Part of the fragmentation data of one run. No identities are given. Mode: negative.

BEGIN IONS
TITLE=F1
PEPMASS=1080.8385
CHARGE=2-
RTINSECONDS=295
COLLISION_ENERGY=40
1080.8242 999
1071.8125 199
1071.3094 281
1058.2817 105
1031.3103 128
1030.7947 258
1030.2930 483
1021.8008 92
1021.3006 195
1020.8096 100
1020.3091 158
980.7829 103
980.2834 221
971.3011 262
970.8021 551
970.3036 750
940.2915 107
920.7933 110
920.2944 155
889.7773 239
889.2765 440
869.2789 139
707.2249 207
545.1713 293
383.1188 570
221.0660 430
179.0549 109
161.0444 218
END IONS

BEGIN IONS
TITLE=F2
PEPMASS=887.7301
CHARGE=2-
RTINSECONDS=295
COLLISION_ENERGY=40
1031.3271 84
869.2811 118
866.2443 398
865.7408 999
838.2471 109
837.7526 313
837.2525 594
828.2456 145
816.2324 317
815.7328 692
777.2238 114
764.2035 136
727.7263 221
727.2230 468
707.2264 151
706.2098 129
705.7034 238
677.2111 86
646.6959 91
646.1963 263
545.1708 220
383.1189 332
338.0642 108
278.0435 117
236.0325 191
221.0662 256
179.0551 121
161.0443 158
END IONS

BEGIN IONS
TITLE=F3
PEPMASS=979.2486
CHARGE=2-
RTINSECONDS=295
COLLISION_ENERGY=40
1316.3965 68
979.2536 999
971.2393 60
970.7448 216
970.2466 391
961.7368 48
961.2413 93
929.7433 134
929.2416 254
920.7338 43
920.2419 94
919.2581 72
869.7484 125
869.2510 225
819.7389 39
819.2347 66
788.7286 40
788.2222 114
719.2013 57
545.1740 45
383.1190 75
268.0599 46
242.0425 129
221.0656 65
182.0215 144
181.0105 38
161.0444 42
140.0106 520
END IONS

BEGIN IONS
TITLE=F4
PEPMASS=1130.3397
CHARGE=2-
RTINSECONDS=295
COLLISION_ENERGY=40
1130.3424 923
1121.8351 80
1121.3356 133
1108.2889 76
1081.3315 306
1080.8318 748
1080.3318 999
1071.8235 124
1071.3254 197
1070.3197 71
1031.3356 101
1020.8142 92
1020.3068 122
971.3000 114
970.8018 289
970.3028 482
920.2946 89
889.7772 136
889.2749 283
869.2772 165
707.2247 228
545.1714 326
527.1606 75
383.1187 538
263.0763 86
221.0659 391
179.0552 98
161.0444 188
END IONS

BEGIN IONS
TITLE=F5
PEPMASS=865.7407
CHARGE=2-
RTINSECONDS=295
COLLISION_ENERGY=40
1088.3104 102
1031.3276 62
865.7410 962
856.7372 74
816.7313 160
816.2333 608
815.7332 999
806.7238 109
788.2175 75
765.2070 72
764.2018 259
756.7086 79
755.7098 62
746.1890 68
707.2124 61
706.2051 199
705.7029 430
684.6963 100
675.6907 68
602.1481 93
383.1184 175
338.0642 222
278.0428 193
236.0323 378
221.0660 162
179.0556 77
161.0446 111
138.9791 62
END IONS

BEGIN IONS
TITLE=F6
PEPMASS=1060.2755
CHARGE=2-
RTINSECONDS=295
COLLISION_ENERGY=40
1478.4628 52
1060.2812 999
1052.2714 53
1051.7740 236
1051.2754 412
1042.7830 45
1042.2725 91
1011.2716 43
1010.7696 120
1010.2692 236
1001.7684 48
1001.2632 95
1000.7773 56
1000.2795 84
992.2677 46
951.2572 43
950.7709 128
950.2750 300
900.2665 72
869.7477 50
869.2544 112
545.1731 43
383.1185 106
243.0474 52
242.0432 132
221.0657 70
182.0215 138
181.0105 40
END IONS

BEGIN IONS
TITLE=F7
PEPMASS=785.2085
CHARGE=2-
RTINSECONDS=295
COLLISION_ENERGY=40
869.2796 173
785.2136 539
764.2021 300
735.7123 166
735.2076 517
734.7069 999
725.6924 162
707.7000 90
707.1990 292
675.6857 84
674.6727 147
626.1695 86
625.1788 327
624.6763 829
603.6710 137
602.1528 137
594.6651 153
545.1757 90
383.1185 135
338.0646 356
278.0434 326
243.0480 132
236.0324 443
221.0659 136
217.7137 353
181.0107 95
161.0442 138
113.0232 209
END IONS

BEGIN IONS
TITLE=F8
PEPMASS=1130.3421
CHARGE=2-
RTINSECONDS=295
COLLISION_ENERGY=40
1130.3422 999
1121.8311 90
1121.3357 110
1081.3322 270
1080.8308 696
1080.3315 981
1071.8224 147
1071.3243 194
1070.3199 89
1031.3315 109
1021.3137 86
1020.8065 85
1020.3062 146
971.3008 100
970.8008 272
970.3023 493
920.2945 83
889.7792 121
889.2772 274
869.2779 190
707.2247 243
545.1713 353
527.1639 83
383.1189 593
263.0767 95
221.0658 400
179.0551 131
161.0443 191
END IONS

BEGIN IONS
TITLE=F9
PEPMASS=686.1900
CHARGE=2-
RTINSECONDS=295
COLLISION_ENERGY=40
829.2297 58
627.1670 48
626.6694 245
626.1685 999
576.6627 206
576.1590 529
545.6419 181
545.1415 546
526.1500 56
495.1319 133
405.0992 81
387.0898 88
383.1195 76
243.0480 156
225.0367 95
221.0654 63
219.0514 47
217.7063 273
217.6800 70
195.0260 43
181.0107 220
153.0158 102
138.9997 126
128.0338 56
117.0178 101
113.0230 149
101.0226 92
99.0074 449
END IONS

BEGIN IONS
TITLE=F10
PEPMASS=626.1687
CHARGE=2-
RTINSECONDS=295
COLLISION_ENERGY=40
626.1677 424
576.6620 223
576.1599 789
566.1711 104
565.6705 297
545.1461 239
526.1526 254
515.6627 357
495.1336 212
484.6441 185
405.1012 107
387.0904 105
383.1190 264
243.0480 226
225.0376 136
221.0666 243
181.0110 250
179.0555 125
161.0445 171
153.0156 156
141.0175 108
139.0001 169
119.0338 99
117.0181 242
113.0231 403
101.0231 319
99.0075 999
89.0231 139
END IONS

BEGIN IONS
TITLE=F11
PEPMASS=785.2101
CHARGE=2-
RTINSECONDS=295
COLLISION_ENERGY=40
926.2592 107
869.2806 132
785.2148 640
775.7076 77
764.2017 293
735.7104 167
735.2062 479
734.7064 999
726.1991 92
725.6954 158
707.1997 281
626.1693 108
625.6795 82
625.1785 264
624.6757 709
604.1693 119
603.6678 183
602.1487 144
594.6620 138
545.1717 91
383.1182 149
338.0653 323
278.0432 298
243.0477 92
236.0323 419
221.0656 183
161.0440 95
113.0232 155
END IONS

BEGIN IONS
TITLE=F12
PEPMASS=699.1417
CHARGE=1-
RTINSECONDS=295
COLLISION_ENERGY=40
699.1429 597
695.5643 78
587.1180 161
573.8698 47
450.7779 49
338.4004 49
305.0168 95
277.0829 49
261.0732 91
217.0836 194
217.0461 147
211.0007 187
192.9915 59
174.0430 49
134.0460 523
111.0187 999
96.9684 116
78.9578 470
END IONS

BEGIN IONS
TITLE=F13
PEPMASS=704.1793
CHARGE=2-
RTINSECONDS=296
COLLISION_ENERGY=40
1373.3898 168
1253.3381 153
1153.3290 172
764.1992 299
704.1782 360
654.1823 265
653.6808 633
626.1718 220
602.1534 174
545.1487 150
544.6517 139
544.1538 217
543.6500 999
522.6439 283
513.6418 174
405.1005 155
387.0886 160
383.1203 186
338.0631 312
278.0428 249
243.0484 273
236.0318 392
225.0373 172
221.0655 168
181.0108 195
113.0229 253
101.0228 164
99.0075 423
END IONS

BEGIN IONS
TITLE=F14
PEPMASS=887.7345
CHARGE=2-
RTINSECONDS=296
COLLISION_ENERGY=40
869.2797 185
866.2423 220
865.7408 531
838.2534 196
837.7530 587
837.2525 999
828.7493 153
828.2478 247
816.2319 166
815.7321 419
777.2311 225
727.7242 405
727.2230 923
707.2255 249
706.2162 153
705.7036 120
697.2119 151
677.2148 175
646.6972 216
646.1959 521
625.1930 154
565.1705 128
545.1712 367
383.1190 571
221.0659 452
179.0549 161
161.0445 266
131.0337 127
END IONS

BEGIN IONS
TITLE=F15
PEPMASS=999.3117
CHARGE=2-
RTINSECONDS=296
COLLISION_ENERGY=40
999.2971 999
990.2874 185
977.2538 112
949.7652 138
949.2654 332
948.7653 398
940.2763 116
939.7768 113
939.2861 114
899.2589 149
898.7576 233
890.2744 127
889.7754 462
889.2764 746
869.2784 123
859.2639 106
848.7479 102
839.2670 148
808.7510 190
808.2496 418
707.2245 171
545.1712 257
383.1190 420
221.0659 339
182.0212 109
179.0550 107
161.0444 194
140.0105 244
END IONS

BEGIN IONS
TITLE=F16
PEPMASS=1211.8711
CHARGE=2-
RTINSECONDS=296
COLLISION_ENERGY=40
1211.8674 936
1193.3304 343
1189.8132 240
1189.3175 214
1162.3361 294
1161.8555 796
1161.3621 861
1152.3488 168
1092.2942 251
1091.2926 999
1051.8289 230
1051.3313 320
992.2838 163
991.2764 686
970.3054 157
829.2228 229
707.2267 242
567.1521 202
545.1721 384
405.1004 339
387.0903 440
383.1192 661
265.0325 200
243.0482 400
225.0376 376
221.0660 459
195.0270 158
181.0108 633
END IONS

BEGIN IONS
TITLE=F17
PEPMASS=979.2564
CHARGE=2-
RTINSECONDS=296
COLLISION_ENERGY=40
979.2581 999
971.2513 120
970.7505 321
970.2506 379
961.2422 79
930.2477 86
929.7454 197
929.2455 286
920.2435 150
919.7584 136
919.2551 194
870.2529 154
869.7501 384
869.2499 596
819.2399 162
788.7278 132
788.2234 250
545.1744 81
405.0994 81
383.1196 151
243.0482 106
242.0432 149
225.0373 77
221.0663 122
218.5059 82
182.0217 152
181.0110 117
140.0107 538
END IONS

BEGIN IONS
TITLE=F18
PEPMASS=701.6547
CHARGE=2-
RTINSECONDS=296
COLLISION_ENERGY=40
922.1832 88
783.3430 84
760.1310 86
701.6562 154
669.2155 149
652.1530 120
651.6415 404
642.6401 113
642.1324 92
641.6413 142
599.0943 101
592.1306 113
591.6291 390
577.1871 77
571.1240 94
541.6194 310
520.6114 151
224.8788 86
224.8546 140
217.0835 80
184.9529 127
172.9534 119
171.9459 96
168.0275 106
134.0461 92
128.0345 193
111.0189 266
99.0075 999
END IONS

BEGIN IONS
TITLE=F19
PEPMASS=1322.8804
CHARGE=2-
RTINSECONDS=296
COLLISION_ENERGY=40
1460.4526 58
1322.8817 999
1314.3727 204
1313.8732 332
1301.3564 63
1273.8778 103
1273.3698 420
1272.8698 697
1264.3615 128
1263.8561 161
1253.8489 82
1223.3694 170
1222.8687 317
1203.8529 52
1172.8619 66
992.2844 64
869.2914 49
830.2287 67
707.2278 70
668.1881 63
545.1740 135
506.1276 52
383.1205 173
242.0436 78
221.0659 205
218.1451 140
218.1202 157
182.0209 120
END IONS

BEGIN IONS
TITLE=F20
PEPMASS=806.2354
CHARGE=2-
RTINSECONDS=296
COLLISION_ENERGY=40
869.2795 192
806.2338 535
784.7166 139
756.7269 391
756.2258 919
747.7223 137
747.2215 272
734.7068 132
707.2250 259
696.7067 109
696.2062 211
646.6978 321
646.1968 999
625.1921 166
616.1851 142
596.1882 210
565.6704 152
565.1699 530
545.1723 370
544.1641 225
535.1579 131
463.1384 108
383.1193 539
221.0660 392
179.0553 143
161.0445 230
143.0339 104
113.0231 316
END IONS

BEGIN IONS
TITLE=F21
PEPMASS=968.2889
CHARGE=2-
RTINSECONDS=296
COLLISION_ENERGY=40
968.2888 779
959.7823 78
959.2836 133
919.2775 100
918.7797 539
918.2800 999
909.7730 112
909.2740 211
908.2650 91
869.2798 147
859.2648 77
858.2594 175
808.7504 278
808.2504 636
778.2410 94
758.2415 121
727.7239 136
727.2233 355
707.2259 226
697.2103 88
646.1982 98
545.1722 300
383.1194 499
263.0773 92
221.0661 356
179.0551 109
161.0446 163
143.0339 73
END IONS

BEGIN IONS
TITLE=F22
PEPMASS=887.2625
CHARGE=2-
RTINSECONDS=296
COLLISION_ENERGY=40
887.2593 693
878.2535 110
869.2781 177
865.7396 198
837.7537 409
837.2531 999
828.7481 111
828.2470 256
815.7328 154
777.2305 190
727.7238 270
727.2236 813
707.2253 230
697.2136 137
677.2150 173
646.6969 126
646.1965 501
625.1925 153
616.1857 111
565.1669 106
545.1721 360
544.1647 93
383.1191 508
263.0774 96
221.0662 395
179.0550 117
161.0445 205
131.0337 119
END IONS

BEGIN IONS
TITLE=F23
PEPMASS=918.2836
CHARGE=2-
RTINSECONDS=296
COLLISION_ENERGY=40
918.2717 991
909.2667 189
869.2761 131
868.7444 124
868.2414 320
867.7395 468
859.2541 107
858.7428 134
858.2601 163
818.2327 204
817.7313 332
808.7498 440
808.2507 999
778.2403 147
767.7249 125
758.7408 125
758.2410 286
727.7230 240
727.2234 586
707.2258 209
697.2138 119
545.1719 309
383.1193 511
221.0661 371
182.0215 115
179.0552 122
161.0446 225
140.0106 294
END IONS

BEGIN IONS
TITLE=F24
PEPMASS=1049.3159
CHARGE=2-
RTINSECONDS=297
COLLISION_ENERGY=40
1049.3110 900
1040.3113 97
1031.3268 83
1000.3065 182
999.8071 644
999.3063 999
990.8030 116
990.3008 225
989.2897 82
939.7850 75
939.2841 140
890.2791 81
889.7775 295
889.2764 526
869.2791 145
859.2642 85
839.2682 95
808.7502 130
808.2506 318
727.2216 78
707.2260 230
545.1719 275
485.1494 70
383.1193 499
263.0768 71
221.0661 371
179.0551 100
161.0445 170
END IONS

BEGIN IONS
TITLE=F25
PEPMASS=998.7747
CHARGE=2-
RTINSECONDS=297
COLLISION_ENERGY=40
1154.3492 90
998.7739 952
990.2754 201
989.7701 219
977.2497 94
949.7632 143
949.2647 634
948.7661 999
940.2613 124
939.7614 214
899.2590 293
898.7562 610
889.7651 189
889.2763 394
869.2765 90
849.2487 125
848.7496 251
830.2386 107
808.2489 268
707.2275 151
668.1813 92
545.1727 197
383.1189 342
242.0432 146
221.0659 301
182.0214 206
161.0445 138
140.0106 477
END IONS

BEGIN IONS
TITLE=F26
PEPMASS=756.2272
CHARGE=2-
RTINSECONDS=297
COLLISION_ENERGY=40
869.2801 138
756.2263 500
747.2187 131
707.2245 189
696.2042 134
646.6973 395
646.1961 999
625.1912 94
616.1859 120
596.6885 87
596.1873 349
565.6701 185
565.1693 590
545.1714 272
544.6664 64
544.1640 204
535.1584 169
515.1595 99
484.1424 90
463.1373 96
383.1191 429
263.0767 74
221.0658 287
179.0552 110
161.0444 172
143.0338 73
131.0335 82
113.0231 243
END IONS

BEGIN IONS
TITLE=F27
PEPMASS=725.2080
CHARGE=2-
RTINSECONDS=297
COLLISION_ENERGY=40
869.2808 85
725.2112 223
707.2258 224
703.6914 102
675.7015 184
675.1989 535
666.1923 175
615.1763 210
594.1724 74
565.6705 249
565.1692 999
545.1718 396
544.1656 145
535.1581 225
515.1602 207
484.6461 110
484.1426 394
463.1372 332
454.1314 135
383.1192 526
263.0774 95
221.0659 346
179.0548 119
161.0445 187
143.0340 102
131.0336 113
113.0230 267
101.0229 216
END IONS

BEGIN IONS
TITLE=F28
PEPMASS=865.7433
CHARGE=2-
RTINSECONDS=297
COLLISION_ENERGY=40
1232.3599 56
1088.2943 58
1031.3241 57
865.7407 999
856.7291 64
816.7336 125
816.2332 461
815.7331 875
806.7315 97
766.2360 113
764.2017 204
756.7153 60
746.1974 63
706.2047 172
705.7023 395
684.6998 66
675.6862 57
602.1486 95
545.1707 58
384.1222 73
383.1188 191
338.0634 164
278.0432 183
236.0324 317
221.0663 181
179.0554 94
161.0446 112
131.0340 60
END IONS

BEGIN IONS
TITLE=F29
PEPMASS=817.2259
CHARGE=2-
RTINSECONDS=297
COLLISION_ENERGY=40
817.2238 165
808.2261 51
757.7061 67
757.2001 172
729.2100 45
707.6954 328
707.1956 999
657.6872 85
657.1874 242
626.6698 156
626.1674 413
576.1600 47
405.0999 84
387.0939 80
383.1191 111
243.0486 126
225.0366 92
221.0663 93
195.0268 44
181.0109 169
161.0442 53
153.0164 77
138.9998 95
117.0179 61
113.0233 117
END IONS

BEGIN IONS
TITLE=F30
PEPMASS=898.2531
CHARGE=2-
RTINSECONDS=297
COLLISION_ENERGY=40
898.2507 316
889.2419 85
838.7351 88
838.2300 272
816.7264 61
789.2198 65
788.7232 317
788.2215 999
766.7042 57
738.7217 81
738.2145 272
729.2127 50
707.6967 142
707.1954 460
626.1731 66
567.1556 55
405.1014 115
387.0918 109
383.1193 128
243.0486 160
225.0371 126
221.0659 124
217.9193 228
195.0269 63
181.0109 159
161.0446 75
153.0159 92
138.9996 120
END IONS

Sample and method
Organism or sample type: Edwardsiella tarda
Mass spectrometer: Agilent 6470A
Preparation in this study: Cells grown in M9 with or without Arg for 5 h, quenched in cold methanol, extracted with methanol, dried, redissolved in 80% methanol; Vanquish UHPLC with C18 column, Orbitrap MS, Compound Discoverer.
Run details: time: 5 h; strain: ATCC 15947; treatment: control (no arginine); medium: M9 minimal medium; material: Bacterial cells
Dataset: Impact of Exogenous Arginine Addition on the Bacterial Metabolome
